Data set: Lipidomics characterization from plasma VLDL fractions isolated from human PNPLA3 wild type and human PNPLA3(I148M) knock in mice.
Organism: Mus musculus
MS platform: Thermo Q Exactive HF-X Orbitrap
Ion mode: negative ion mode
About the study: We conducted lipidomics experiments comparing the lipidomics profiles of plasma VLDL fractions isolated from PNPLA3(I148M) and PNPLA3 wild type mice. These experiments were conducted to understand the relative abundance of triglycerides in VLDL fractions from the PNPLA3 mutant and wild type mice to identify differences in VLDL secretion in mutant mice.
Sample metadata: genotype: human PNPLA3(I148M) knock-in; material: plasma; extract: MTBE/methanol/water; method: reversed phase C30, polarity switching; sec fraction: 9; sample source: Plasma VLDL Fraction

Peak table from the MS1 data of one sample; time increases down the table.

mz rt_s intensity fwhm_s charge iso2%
249.121 342 5.1e4 10 - -
602.854 343 8.1e4 45 - -
248.830 343 7.5e4 14 - -
540.924 343 5.5e4 15 - -
357.091 345 6.0e4 12 - -
494.853 345 6.0e4 12 - -
262.990 345 5.9e4 13 - -
225.796 346 5.7e4 20 - -
346.997 347 6.1e4 17 - -
537.903 347 5.2e4 7 - -
249.964 348 6.8e4 5 - -
248.946 349 1.7e5 5 - -
506.872 349 6.9e4 31 - -
229.008 349 5.4e4 8 - -
522.911 350 5.4e4 12 - -
573.890 350 4.5e4 9 - -
572.822 351 4.6e4 7 - -
486.952 353 5.8e4 33 - -
219.098 355 6.4e4 5 - -
607.851 355 4.8e4 10 - -
272.051 356 6.0e4 22 - -
250.161 357 7.7e4 15 - -
248.932 357 5.6e4 12 - -
250.981 357 7.5e4 13 - -
325.185 357 6.9e4 25 - -
244.114 357 6.9e4 10 - -
248.827 357 6.4e4 14 - -
534.931 358 8.8e4 124 - -
304.915 358 6.1e4 15 - -
548.883 358 5.9e4 20 - -
534.866 358 4.7e4 9 - -
426.886 361 8.3e4 39 - -
249.220 361 6.8e4 13 - -
480.961 362 7.5e4 19 - -
243.060 362 5.9e4 7 - -
316.961 362 5.6e4 16 - -
316.096 363 6.5e4 29 - -
224.803 364 6.1e4 19 - -
222.898 364 6.0e4 14 - -
215.868 365 1.9e5 5 - -
225.897 365 1.9e5 4 - -
352.854 365 1.6e5 4 - -
217.865 365 1.5e5 5 - -
205.839 365 1.2e5 4 - -
249.117 365 8.1e4 52 - -
299.919 365 4.9e4 11 - -
239.903 365 4.6e4 11 - -
212.882 365 2.0e5 8 - -
248.830 366 7.1e4 8 - -
438.808 366 5.5e4 16 - -
245.989 366 5.2e4 7 - -
394.891 368 7.0e4 15 - -
514.894 368 6.9e4 62 - -
576.884 368 5.3e4 11 - -
285.909 369 7.2e4 57 - -
235.919 369 6.0e4 11 - -
243.061 370 6.5e4 21 - -
248.945 371 2.0e5 8 - -
362.876 373 5.9e4 11 - -
353.955 373 5.3e4 10 - -
362.942 373 5.0e4 9 - -
600.852 373 4.5e4 10 - -
244.055 373 7.4e4 15 - -
262.990 373 6.7e4 19 - -
253.145 373 4.7e4 6 - -
534.866 373 4.5e4 11 - -
248.827 374 7.9e4 21 - -
584.841 374 5.7e4 17 - -
230.041 374 5.5e4 17 - -
644.804 375 7.0e4 7 - -
357.091 375 6.6e4 13 - -
548.883 375 6.0e4 6 - -
304.914 376 7.0e4 8 - -
376.068 377 4.9e4 9 - -
346.997 378 9.2e4 68 - -
452.923 378 7.4e4 17 - -
251.092 380 7.4e4 6 - -
229.008 381 6.3e4 16 - -
253.082 381 5.5e4 8 - -
508.869 381 5.0e4 12 - -
480.961 381 4.6e4 7 - -
239.903 382 5.5e4 12 - -
372.114 382 5.4e4 13 - -
225.795 382 4.8e4 21 - -
233.931 383 2.1e5 8 - -
209.927 383 1.3e5 4 - -
250.981 383 7.6e4 13 - -
346.860 383 7.2e4 16 - -
247.795 383 5.6e4 22 - -
544.847 383 5.1e4 17 - -
249.010 384 1.1e5 7 - -
250.160 384 6.6e4 21 - -
666.844 386 5.3e4 5 - -
236.930 387 1.3e5 6 - -
219.098 387 6.4e4 34 - -
396.892 387 5.9e4 18 - -
225.006 388 1.2e5 41 - -
414.985 388 6.3e4 17 - -
506.872 390 9.1e4 78 - -
242.177 390 7.1e4 35 - -
